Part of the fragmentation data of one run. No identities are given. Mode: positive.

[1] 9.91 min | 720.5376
194.9995 14
253.1029 6
278.1383 18
324.1443 10
327.0840 7
436.2622 15
453.2194 9
496.2845 22
497.2840 7
502.3822 6
551.5010 6
608.4089 35
609.4113 17
720.5390 100

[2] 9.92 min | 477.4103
95.0857 11
135.1143 10
149.1337 26
167.9947 42
178.1707 16
179.1786 11
195.1127 9
219.2128 12
249.2197 10
271.2404 10
275.2784 13
474.3872 17
475.3863 43
477.4085 100

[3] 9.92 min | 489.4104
95.0649 22
120.1011 22
121.0968 19
135.1160 33
149.1320 25
167.9934 23
177.0711 20
279.0051 24
289.9963 21
299.2578 21
319.2495 19
487.3523 29
487.3962 44
489.4074 100

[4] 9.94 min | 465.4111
95.0878 10
97.1040 21
98.0647 10
109.0971 12
123.1242 9
137.1485 10
163.1506 11
177.1659 21
382.4020 13
413.4180 19
422.4319 15
462.3719 54
463.3900 84
465.4163 100

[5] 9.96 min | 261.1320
151.0429 9
156.0634 7
165.1006 10
169.0845 5
178.1672 5
179.1080 7
184.0725 5
184.1020 10
230.8776 14
231.8584 6
243.1162 6
261.1304 100

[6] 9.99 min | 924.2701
117.0694 23
285.0078 24
299.0585 40
341.0183 37
355.0702 100
356.0676 39
357.0755 27
359.0294 22
371.1013 62
372.0990 19
429.0870 38
430.0757 18
445.1218 21
503.1076 20

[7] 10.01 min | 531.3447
96.0883 21
127.1055 15
148.1192 16
166.9903 16
167.9953 40
235.1305 15
238.1674 15
404.2370 63
405.2506 37
406.2581 17
431.2498 21
432.2406 100
433.2422 30
528.4187 16

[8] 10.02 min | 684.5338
109.1000 8
125.1310 5
135.1139 7
149.1340 22
163.1472 8
177.1670 9
241.0728 5
257.2261 10
259.2425 52
260.2488 17
276.2338 5
302.2474 5
384.3278 100
385.3307 21

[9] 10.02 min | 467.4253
95.0664 17
109.0988 35
109.1274 23
117.0673 24
125.1290 20
138.1387 16
145.0674 21
179.1876 17
205.2092 23
240.1438 16
245.1980 37
361.3908 17
465.4118 72
467.4285 100

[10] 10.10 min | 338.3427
133.1015 13
167.9969 13
191.1797 15
200.2016 13
224.1294 10
256.2219 29
256.2654 100
257.2639 33
259.1175 5
293.1750 6
315.0303 8
336.3236 10
338.3405 13

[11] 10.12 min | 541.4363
123.1193 14
135.1163 12
167.9990 15
175.1484 13
261.1218 46
279.2693 12
282.2796 13
401.2798 100
402.2916 22
499.3854 22
501.4083 23
538.5455 13
539.4199 13
541.4366 78

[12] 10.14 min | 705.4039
111.1180 5
121.1013 5
255.2148 6
331.2782 5
362.3463 20
365.2693 6
387.1747 6
391.1787 6
406.3043 6
408.3175 9
538.3627 7
663.3853 6
703.5019 9
705.4028 100

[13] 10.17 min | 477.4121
95.0870 14
96.0882 19
109.0996 25
121.1028 26
134.0968 19
135.1168 17
163.1510 15
177.0264 15
219.2112 21
223.1496 14
226.0658 16
315.3041 17
475.4093 36
477.4189 100

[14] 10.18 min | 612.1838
221.0864 28
225.0453 14
239.0969 50
267.0001 19
281.0541 30
282.0527 16
285.0114 41
299.0647 20
310.3121 100
355.0705 65
356.0730 29
357.0657 18
400.9826 23
415.0324 14

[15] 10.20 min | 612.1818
173.1322 17
221.0853 10
239.0945 10
266.9992 17
281.0505 9
285.0129 11
286.0143 9
287.0046 10
287.1396 8
299.2584 28
310.3106 100
311.3173 25
355.0701 17
369.3356 14

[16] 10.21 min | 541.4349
115.9641 5
163.1348 6
167.9929 6
175.0169 7
177.1731 6
261.1235 14
401.2827 26
402.2886 21
493.4401 6
501.4048 5
538.3989 6
539.2382 5
539.4227 6
541.4364 100

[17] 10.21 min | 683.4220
149.1364 25
173.1285 18
308.2954 51
327.0773 47
353.0934 20
384.3263 100
385.3301 31
453.2194 45
479.2327 33
480.2341 22
557.2808 33
579.3551 39
605.3692 48
683.4199 52

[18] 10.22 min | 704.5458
190.1226 42
276.1592 31
286.1452 86
304.1536 98
322.1660 100
323.1734 23
350.1624 84
351.1649 20
362.3461 28
434.2921 68
462.2850 43
463.2902 20
592.4184 24
704.5518 33

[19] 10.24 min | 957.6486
153.0701 2
200.9865 2
234.9867 2
237.1257 2
245.0993 2
273.2558 3
363.3561 3
436.4383 3
465.2327 3
471.3802 3
645.3148 6
645.3484 7
810.4348 2
957.6531 100

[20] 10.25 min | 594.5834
114.0879 2
156.1363 2
168.1200 2
170.1533 2
184.1691 4
269.2702 2
308.2935 2
309.2968 2
310.3128 100
311.2490 2
311.3139 28
338.3400 2
451.3422 2
594.5921 2

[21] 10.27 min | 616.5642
143.0870 18
175.0154 11
209.1352 10
231.0835 14
332.2914 100
333.2939 17
361.2676 11
377.1939 12
477.9882 11
508.5009 11
557.4684 11
564.4850 11
614.5374 12
616.5626 64

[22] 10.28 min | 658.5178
165.0919 48
277.0847 8
281.1954 11
345.2988 8
358.3063 8
377.2851 15
389.2149 8
392.3133 19
579.4618 9
655.5485 100
656.5594 36
656.6294 8
656.6844 9
658.5157 16

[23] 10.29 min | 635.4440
183.1204 12
243.1313 14
310.3052 26
336.3224 38
337.3232 17
341.1391 13
350.3475 17
351.3502 14
364.3612 56
378.3460 16
579.3796 14
633.4797 20
633.5236 13
635.4407 100

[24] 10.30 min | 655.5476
151.1489 10
165.0917 11
257.2330 8
295.9897 8
308.2915 30
310.3169 13
348.2028 7
386.3167 8
389.2129 10
400.3171 9
638.5157 9
652.4520 14
653.5500 11
655.5529 100

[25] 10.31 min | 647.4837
109.1010 36
121.1046 37
183.0812 37
187.0776 84
225.0934 100
227.1069 42
239.1103 48
240.2385 31
251.1089 44
253.2297 30
308.2919 32
362.3404 38
364.3649 75
365.3711 68

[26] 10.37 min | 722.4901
439.2008 8
495.2663 41
496.2678 10
497.2692 2
551.3277 42
552.3334 14
607.3922 31
608.3931 16
609.3987 4
663.4529 16
664.4583 8
665.4550 4
685.4352 100
686.4381 4

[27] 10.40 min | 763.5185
99.0704 12
101.0721 100
146.0825 9
147.1159 8
199.0079 9
417.2026 9
422.2495 10
437.1991 8
525.3300 9
549.4705 10
642.9425 9
703.5369 11
761.5059 11
761.6003 11

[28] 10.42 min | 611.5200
136.1061 5
190.1946 4
253.2559 5
276.2728 6
299.2603 8
310.3099 11
326.3148 5
341.2156 7
359.2754 5
442.3575 7
494.0139 5
609.4284 7
609.5129 6
611.5233 100

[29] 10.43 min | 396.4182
116.1073 9
120.9619 10
134.0958 8
138.0433 8
183.0247 7
183.0488 7
244.1109 4
269.1744 5
297.2058 6
349.1842 5
361.1638 7
394.3370 5
394.4030 5
396.4178 100

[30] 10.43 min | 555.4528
167.9936 29
258.0733 19
261.1315 22
274.2684 19
304.2643 25
308.2947 30
330.3053 20
402.2791 23
451.1858 21
513.4158 53
515.3735 27
515.4350 27
552.5486 33
555.4502 100

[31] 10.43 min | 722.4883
439.1978 15
495.2638 37
496.2722 20
551.3244 44
552.3326 25
553.3254 11
607.3929 47
608.3970 11
663.4540 9
664.4548 14
685.4380 100
686.4461 18
719.4204 21
720.4162 18

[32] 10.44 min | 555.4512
161.0999 16
167.9907 15
257.2400 12
323.2380 15
355.0392 17
368.4213 12
401.2783 30
415.2857 16
507.4562 19
511.3772 15
524.4234 12
553.4385 18
553.4767 24
555.4490 100

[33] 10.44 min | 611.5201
109.1033 57
111.0570 70
118.9704 58
124.0784 51
157.0952 59
187.1475 64
281.0646 56
282.2901 54
299.2584 55
309.3008 58
310.2973 100
326.3153 56
338.3262 53
353.2620 51

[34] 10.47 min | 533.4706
98.9868 18
177.1639 6
238.1627 7
259.0519 6
274.8014 6
274.9401 6
282.2801 100
299.3034 15
313.3354 8
444.7973 7
476.3835 7
486.4781 8
489.4419 6
531.4507 11

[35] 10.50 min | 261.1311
105.0401 13
159.0800 7
178.1246 9
184.0989 13
190.8815 14
202.8636 5
210.8872 10
261.1297 100

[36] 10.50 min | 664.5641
173.1336 8
193.1214 7
255.2164 7
303.2368 9
362.3411 11
364.3592 100
365.3686 11
382.3687 9
495.2666 22
496.2658 7
551.3190 14
553.3430 7
607.3841 8
662.4912 10

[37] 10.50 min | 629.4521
160.9567 17
231.0802 13
330.2818 14
348.2897 31
363.3343 13
464.4104 11
552.1890 14
559.5149 16
567.4717 15
584.4805 11
585.4985 14
587.2347 15
626.3806 11
629.4546 100

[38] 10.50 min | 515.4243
133.1047 19
136.0265 22
151.1507 14
171.1184 15
173.1298 14
205.1914 17
228.1380 14
266.2415 18
288.2393 21
301.2846 19
350.2804 20
513.4106 38
513.5083 21
515.4299 100

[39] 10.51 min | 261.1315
120.0842 8
155.0957 12
163.1194 13
185.8784 11
210.8883 8
261.1313 100

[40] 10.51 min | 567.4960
168.1395 9
191.1849 11
198.1857 16
282.2782 14
283.2702 11
296.2990 12
302.2088 10
308.2930 15
310.3111 12
334.2693 9
337.3263 14
365.3664 12
525.4078 16
567.4974 100

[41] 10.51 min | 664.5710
95.0871 11
131.0836 12
163.1502 13
173.1282 32
174.1339 8
193.1223 14
362.3410 18
364.3538 100
365.3590 37
382.3643 17
495.2551 18
496.2670 10
551.3315 14
607.3787 11

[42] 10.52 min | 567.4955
185.9682 6
191.1847 10
237.2341 6
264.2646 7
281.3004 8
282.2751 11
284.2686 5
308.2978 14
310.3085 16
362.3346 8
525.4041 6
527.4188 11
565.5623 12
567.4943 100

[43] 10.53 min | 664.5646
98.1046 10
121.0157 14
208.1275 9
255.2113 15
362.3437 15
364.3566 100
365.3568 17
367.3661 10
378.3359 16
382.3733 10
495.2618 17
551.3213 11
661.4782 10
662.5426 11

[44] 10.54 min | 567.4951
95.0840 8
109.0495 7
135.1163 9
283.2670 7
308.2917 16
309.3304 9
310.3096 20
312.3264 7
336.3335 11
364.3589 13
525.4200 9
564.4081 8
565.4671 11
567.4937 100

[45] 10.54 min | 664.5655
111.0829 9
117.0727 10
173.1311 10
199.1130 7
257.2415 10
281.3207 7
301.2139 10
308.2945 7
364.3576 100
365.3577 30
382.3663 9
607.4113 7
661.4713 7
662.4914 7

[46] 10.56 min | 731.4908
112.1237 11
167.9958 22
195.0070 100
204.2046 11
223.1379 12
227.1177 11
251.9199 10
384.3377 19
448.2317 18
538.4795 11
559.4678 12
660.5565 12
686.4781 13
728.6094 12

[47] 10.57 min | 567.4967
117.0687 9
179.1769 10
282.2853 14
299.3037 14
308.2951 13
330.2748 11
336.3249 27
523.4047 10
525.3237 10
525.4102 29
527.4131 13
530.4573 12
564.5546 11
567.4907 100

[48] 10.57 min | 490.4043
121.1055 6
135.1171 6
175.1473 6
189.1323 4
227.1611 6
245.1911 5
279.1707 5
332.1503 5
348.2204 4
411.3744 4
441.4454 8
475.3885 4
488.3987 6
490.4075 100

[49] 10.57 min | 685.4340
100.1120 9
192.0362 8
223.0963 9
308.2950 12
309.3066 9
321.2481 7
334.9562 8
341.1616 8
384.3202 17
385.3250 9
386.3381 30
400.3118 8
657.2487 7
685.4360 100

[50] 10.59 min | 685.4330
191.0241 18
217.1999 23
259.2385 21
308.2938 40
384.3334 48
385.2953 22
386.3414 20
387.3364 22
388.3592 33
616.5696 27
651.4265 29
683.2458 20
683.5366 23
685.4307 100

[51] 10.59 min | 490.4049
133.9757 12
139.0558 13
149.1297 10
162.1410 11
164.1481 11
189.1535 13
207.2082 14
339.2957 10
421.2238 11
434.2763 14
470.3817 12
487.4575 18
488.4168 24
490.3999 100

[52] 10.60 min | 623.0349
331.9560 14
393.9756 21
415.9676 22
455.9919 13
457.9806 8
475.9989 14
476.9986 10
477.9897 22
478.9989 7
540.0080 84
541.0117 11
558.0178 33
620.5435 9
623.0339 100

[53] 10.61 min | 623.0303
120.0034 8
173.1321 8
310.3074 14
393.9792 14
413.9705 11
415.9758 8
455.9872 19
476.0080 24
477.9889 38
540.0041 81
541.0009 16
558.0193 15
602.0055 13
623.0365 100

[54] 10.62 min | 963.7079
224.0445 5
289.0743 6
501.2019 6
616.0442 4
681.4505 8
688.4464 4
699.4819 5
719.4445 5
803.4907 4
903.1391 6
959.6685 9
960.6806 8
961.6982 5
963.7165 100

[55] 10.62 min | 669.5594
167.0961 6
185.1334 7
195.1207 7
303.1712 6
310.0196 6
319.2305 6
364.3651 6
366.3508 7
419.2151 6
485.3706 6
666.5505 6
667.4585 7
667.5385 9
669.5615 100

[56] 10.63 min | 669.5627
95.0894 6
97.1021 8
100.1136 8
175.0293 6
203.1808 6
218.0927 6
219.1756 6
366.3567 9
501.3169 7
606.9361 8
667.4104 7
667.4646 10
667.5010 7
669.5588 100

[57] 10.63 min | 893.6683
95.0736 7
173.1312 7
192.9567 6
247.1350 7
283.2612 7
307.2586 8
310.0709 6
335.0429 10
434.0776 10
451.2062 7
810.4523 7
853.6343 6
891.5084 7
893.6664 100

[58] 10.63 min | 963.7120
133.0653 14
184.0424 14
235.1141 10
315.3827 8
353.3017 11
491.2146 9
597.3303 11
807.5447 8
912.6309 8
943.4410 10
959.6562 11
960.4265 8
961.7307 9
963.7177 100

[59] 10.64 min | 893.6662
157.1209 8
187.1402 9
208.0253 8
283.2713 10
369.0756 7
489.2829 8
522.0989 9
576.8483 9
787.6606 7
825.4705 7
826.4882 9
833.0428 8
853.6069 7
893.6691 100

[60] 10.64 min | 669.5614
111.1179 14
120.9653 10
187.1499 9
206.1911 12
268.1822 10
294.1319 10
311.3020 10
333.1538 12
364.3586 17
433.2318 9
501.3027 18
622.0245 13
667.5306 18
669.5690 100

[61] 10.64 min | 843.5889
115.1111 9
225.0336 7
231.1940 7
279.2386 7
411.1619 9
521.3269 8
706.4122 7
717.5099 8
799.5002 7
839.5327 13
839.6300 7
841.0715 8
841.6210 8
843.5836 100

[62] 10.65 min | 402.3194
117.9553 17
119.9540 7
159.9712 5
218.0236 10
232.2058 5
243.9561 10
257.0899 6
329.9586 11
332.9384 9
364.2149 6
373.9570 8
393.9599 8
399.3014 11
402.3170 100

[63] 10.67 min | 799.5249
145.0977 11
226.0549 9
277.0763 9
290.2240 8
340.2413 8
362.3371 8
496.2385 10
553.4305 8
700.4522 10
759.5020 9
769.4976 18
769.5486 10
796.4560 9
799.5234 100

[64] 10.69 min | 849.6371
167.0574 5
231.0726 5
284.2691 4
325.2529 4
348.9938 4
500.3842 5
538.5027 5
727.3874 4
781.5648 6
804.5374 5
830.0598 4
847.6097 4
847.6471 4
849.6384 100

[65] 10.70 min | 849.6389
124.0870 8
144.0570 6
193.1092 9
241.1477 7
249.0390 7
283.2548 7
328.1950 7
359.0356 12
362.3416 7
370.0729 6
481.1791 7
716.6456 7
847.6006 12
849.6343 100

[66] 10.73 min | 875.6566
111.0421 2
151.0395 3
265.1513 2
449.2732 2
501.4081 2
580.2272 2
809.4865 2
813.6120 3
815.6266 2
816.2122 3
843.6053 3
873.0601 3
873.6328 3
875.6559 100

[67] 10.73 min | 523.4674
133.1047 5
215.1261 5
218.0751 6
219.2110 6
257.0374 8
353.2964 7
368.9410 5
411.3492 5
447.4678 5
466.2911 6
477.4547 6
520.4713 14
521.4854 5
523.4684 100

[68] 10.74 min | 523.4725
154.9774 11
181.0811 8
191.0879 8
214.1220 8
235.1515 9
240.1541 12
280.0594 11
299.0978 8
322.3141 9
401.7322 8
485.4895 8
520.4810 9
521.4583 8
523.4655 100

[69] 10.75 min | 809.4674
97.0658 4
111.0290 5
135.1645 4
176.0362 6
195.0030 7
252.9333 3
415.2086 4
628.2737 4
679.5968 4
686.4913 4
805.5369 5
805.6080 14
806.4730 4
809.4656 100

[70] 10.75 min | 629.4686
167.9935 19
294.0980 16
311.3219 12
348.3031 15
361.0899 12
489.3073 26
490.3146 24
587.5265 14
588.4269 14
589.4230 17
626.5504 60
627.5472 32
627.6769 14
629.4720 100

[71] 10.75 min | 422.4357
218.1041 7
242.0152 8
251.1400 5
295.0797 7
309.1332 6
323.3111 4
340.3565 4
352.7045 8
377.2984 6
410.7827 6
419.1861 3
420.2743 4
420.3618 5
422.4330 100

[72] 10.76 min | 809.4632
112.1104 3
115.9627 3
177.0870 3
237.0762 2
386.2288 3
689.4934 3
729.1157 3
739.5423 2
805.6221 12
806.5235 8
806.6212 18
807.5176 3
807.6215 14
809.4682 100

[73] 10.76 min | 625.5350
333.9478 6
393.9700 6
455.9904 11
457.9773 6
477.9919 11
540.0017 30
558.0203 7
559.0311 6
621.9262 8
622.0274 100
623.0446 38
623.5193 9
624.0348 11
625.5395 85

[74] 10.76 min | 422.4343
167.9958 18
189.0052 12
204.0476 11
211.1402 10
230.0770 13
262.0836 8
282.1093 4
290.1851 11
335.2723 11
384.2181 9
419.3376 6
420.3234 19
420.3696 7
422.4363 100

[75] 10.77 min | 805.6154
197.1498 5
207.2092 4
307.2572 4
337.2103 4
368.0642 4
508.3805 4
677.5933 4
741.2090 4
775.5067 5
802.5766 5
803.4926 4
803.5317 4
803.6300 5
805.6247 100

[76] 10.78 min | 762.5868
177.1101 12
195.0005 32
198.9753 12
234.1425 12
345.1917 10
365.3007 10
387.3406 11
447.2502 14
604.4647 11
650.4609 26
651.4743 14
759.5912 17
760.5664 24
762.5944 100

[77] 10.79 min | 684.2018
167.0574 33
221.0838 43
225.0436 40
239.0944 63
281.0506 24
299.0605 53
341.0150 89
342.0167 28
355.0699 100
356.0694 24
359.0277 71
361.0252 34
400.9861 36
429.0876 56

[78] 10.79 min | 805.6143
109.1021 8
199.0135 8
199.1027 9
271.1032 8
307.2673 7
377.2523 10
557.3031 9
683.4380 8
684.4208 7
692.6035 8
736.5825 11
739.4188 8
802.5621 8
805.6160 100

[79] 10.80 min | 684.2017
167.0544 22
207.0289 56
221.0780 46
225.0458 34
239.0975 42
268.0038 26
341.0142 100
342.0146 27
355.0710 67
359.0267 94
384.3251 28
400.9855 26
429.0917 55
431.0762 23

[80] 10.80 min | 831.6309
175.1465 2
221.0861 4
265.8908 2
285.0806 3
285.1589 3
299.0674 2
355.0675 3
683.4260 4
684.4310 2
765.4587 3
788.5186 2
789.4757 2
828.4835 2
831.6272 100

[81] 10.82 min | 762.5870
124.0362 9
184.0959 11
316.1903 9
380.2023 10
384.3279 11
426.2112 16
538.3435 12
650.4676 10
651.4503 12
652.4766 11
706.4495 12
718.4984 10
758.0125 12
762.5877 100

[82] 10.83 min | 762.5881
109.0681 15
211.1493 15
213.9996 15
330.2712 15
362.1984 15
650.4576 23
651.4760 22
652.4637 22
728.0071 17
758.8609 28
759.8680 15
760.4968 16
760.5627 23
762.5901 100

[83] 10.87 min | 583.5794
153.1337 11
167.9883 8
282.2788 30
310.3075 25
311.3105 17
327.2238 31
330.2782 9
432.9670 10
512.3260 9
541.4302 9
543.4471 11
580.4883 11
581.5129 100
581.5931 9

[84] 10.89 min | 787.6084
123.1235 3
124.0874 3
184.0724 5
229.1362 4
304.2716 3
345.2266 3
390.1402 3
664.4423 3
783.4777 3
785.4653 5
785.5300 7
785.5974 3
785.8826 4
787.5999 100

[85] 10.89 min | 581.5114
282.2780 15
283.2685 7
289.2311 5
299.1926 5
301.2070 22
308.2904 5
310.3035 13
327.2235 23
332.2966 4
539.4237 7
541.3812 5
541.4316 11
579.4844 6
581.5068 100

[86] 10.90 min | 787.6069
144.8566 2
164.9315 2
169.0537 2
235.0269 2
246.0399 2
308.2674 2
311.2892 2
444.2416 2
764.1069 2
784.1781 4
784.5693 2
785.5398 3
786.0225 4
787.5991 100

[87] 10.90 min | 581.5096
167.9970 10
254.2495 9
282.2804 20
301.2055 10
310.3047 14
327.2272 15
395.3583 7
419.2350 5
539.4349 8
541.4424 11
542.4333 7
564.3631 6
579.4976 6
581.5114 100

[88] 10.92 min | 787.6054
115.0755 2
160.0309 2
175.1548 1
221.1669 1
263.2358 2
359.2023 2
484.3255 2
531.3445 2
542.3838 2
709.4331 2
719.5023 2
784.1429 2
785.5332 5
787.6042 100

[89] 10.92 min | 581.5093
137.1342 7
167.9931 35
242.0657 7
282.2800 9
301.2101 7
310.3141 13
311.3195 15
327.2328 23
330.2735 9
539.4734 7
542.4702 7
579.3419 8
579.4513 7
581.5103 100

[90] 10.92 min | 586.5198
133.9861 37
254.2533 97
282.2762 59
301.2115 100
304.2608 60
310.3156 57
327.2288 84
365.2858 37
421.3658 46
544.4660 48
558.0189 95
583.5150 78
584.4794 55
584.5359 49

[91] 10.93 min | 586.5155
254.2450 47
282.2804 76
283.2819 25
304.2650 100
310.3078 27
311.3163 33
327.2274 29
330.2839 26
332.2939 89
455.9664 20
583.5070 22
584.4823 25
584.5185 39
586.5116 85

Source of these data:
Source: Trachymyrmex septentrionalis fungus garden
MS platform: maXis
Preparation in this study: Fungus garden extracted with DCM:MeOH 2:1; UPLC on Kinetex 1.7 um C18 column (50x2.1 mm) with maXis Q-TOF (Bruker) ESI MS/MS.
Study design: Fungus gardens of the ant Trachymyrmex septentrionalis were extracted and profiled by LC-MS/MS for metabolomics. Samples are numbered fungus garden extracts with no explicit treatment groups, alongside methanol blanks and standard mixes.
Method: C18 UHPLC, maXis Q-TOF ESI
Material: fungus garden
Extract: DCM:MeOH 2:1
Data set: 20180213 NSF FGA metadata MassIVE
